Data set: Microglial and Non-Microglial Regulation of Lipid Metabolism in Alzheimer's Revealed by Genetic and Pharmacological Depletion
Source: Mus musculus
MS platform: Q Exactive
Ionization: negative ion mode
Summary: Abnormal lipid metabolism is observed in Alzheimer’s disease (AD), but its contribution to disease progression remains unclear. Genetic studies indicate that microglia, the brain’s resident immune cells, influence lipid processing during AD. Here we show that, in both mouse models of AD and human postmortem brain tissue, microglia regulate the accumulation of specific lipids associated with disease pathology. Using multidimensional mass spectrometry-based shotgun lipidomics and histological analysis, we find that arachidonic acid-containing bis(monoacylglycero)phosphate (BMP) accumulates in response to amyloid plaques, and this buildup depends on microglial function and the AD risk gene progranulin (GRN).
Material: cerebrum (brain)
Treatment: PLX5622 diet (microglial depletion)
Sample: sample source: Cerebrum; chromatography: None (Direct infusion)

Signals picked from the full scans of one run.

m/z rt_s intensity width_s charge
650.403 222 3.9e4 3 -
723.478 222 3.8e4 2 2
792.935 222 3.8e4 2 -
772.486 222 3.8e4 3 2
763.511 222 3.7e4 2 -
825.932 222 3.7e4 2 -
718.466 222 3.7e4 2 1
625.943 222 3.6e4 2 -
699.496 222 3.6e4 2 -
938.832 222 3.6e4 2 -
617.357 222 3.4e4 2 1
832.549 222 3.4e4 3 1
772.528 222 3.4e4 3 -
820.513 222 3.4e4 2 1
769.502 222 3.4e4 3 -
732.481 222 3.3e4 2 -
982.842 222 3.3e4 2 -
948.840 222 3.3e4 3 -
886.604 222 3.2e4 6 -
842.932 222 3.2e4 2 -
726.543 222 3.2e4 3 1
908.924 222 3.1e4 3 -
973.783 222 3.0e4 3 1
713.494 222 3.0e4 2 2
752.848 222 2.9e4 2 -
958.920 222 2.9e4 3 -
875.927 222 2.9e4 2 1
827.458 222 2.9e4 3 -
860.591 222 2.8e4 2 1
808.930 222 2.8e4 2 -
784.486 222 2.8e4 3 2
686.856 222 2.8e4 2 -
808.549 222 2.7e4 3 -
858.926 222 2.7e4 3 -
575.946 222 2.7e4 2 -
758.934 222 2.6e4 2 -
673.395 222 2.6e4 2 1
587.345 222 2.6e4 2 -
592.457 222 2.4e4 2 1
941.805 222 2.4e4 2 -
712.486 222 2.4e4 4 -
764.524 222 2.3e4 2 -
782.497 222 2.3e4 3 -
759.939 222 2.3e4 3 -
558.954 222 2.3e4 2 -
759.477 222 2.3e4 6 2
659.550 222 2.3e4 2 1
710.469 222 2.3e4 2 2
861.548 222 2.2e4 2 -
643.446 222 2.2e4 6 -
608.952 222 2.1e4 2 2
807.551 222 2.1e4 3 -
887.478 222 2.1e4 2 -
882.849 222 2.1e4 7 -
641.947 222 2.1e4 6 -
754.443 222 2.0e4 3 -
798.538 222 2.0e4 2 -
690.944 222 2.0e4 3 -
741.384 222 1.9e4 2 -
751.546 222 1.9e4 3 -
658.949 222 1.9e4 3 -
661.383 222 1.9e4 3 -
844.606 222 1.9e4 6 -
795.550 222 1.8e4 4 -
742.539 222 1.8e4 3 -
632.329 222 1.8e4 2 -
716.523 222 1.8e4 2 -
688.391 222 1.8e4 2 -
860.941 222 1.7e4 3 -
611.095 222 1.7e4 3 -
581.514 222 1.6e4 3 -
660.448 222 1.6e4 2 -
691.944 222 1.6e4 6 -
590.950 222 1.6e4 7 -
560.454 222 1.6e4 2 -
607.472 222 1.6e4 3 -
771.476 222 1.5e4 3 -
623.467 222 1.5e4 2 -
610.451 222 1.5e4 3 -
721.964 222 1.5e4 5 -
841.500 222 1.5e4 2 -
684.540 222 1.5e4 7 -
584.950 223 1.9e4 2 -
747.516 225 1.1e5 4 1
832.511 225 1.1e5 2 1
852.841 225 1.1e5 4 1
708.436 225 9.8e4 3 1
602.318 225 9.6e4 3 1
565.438 225 9.6e4 3 -
882.527 225 9.4e4 4 -
820.851 225 8.7e4 2 1
701.511 225 8.4e4 3 1
748.475 225 7.7e4 2 -
726.369 225 7.6e4 2 1
766.537 225 7.4e4 4 1
744.480 225 7.4e4 3 1
642.944 225 6.8e4 4 -
848.542 225 6.7e4 4 -
559.951 225 6.4e4 4 -
878.495 225 6.2e4 3 1
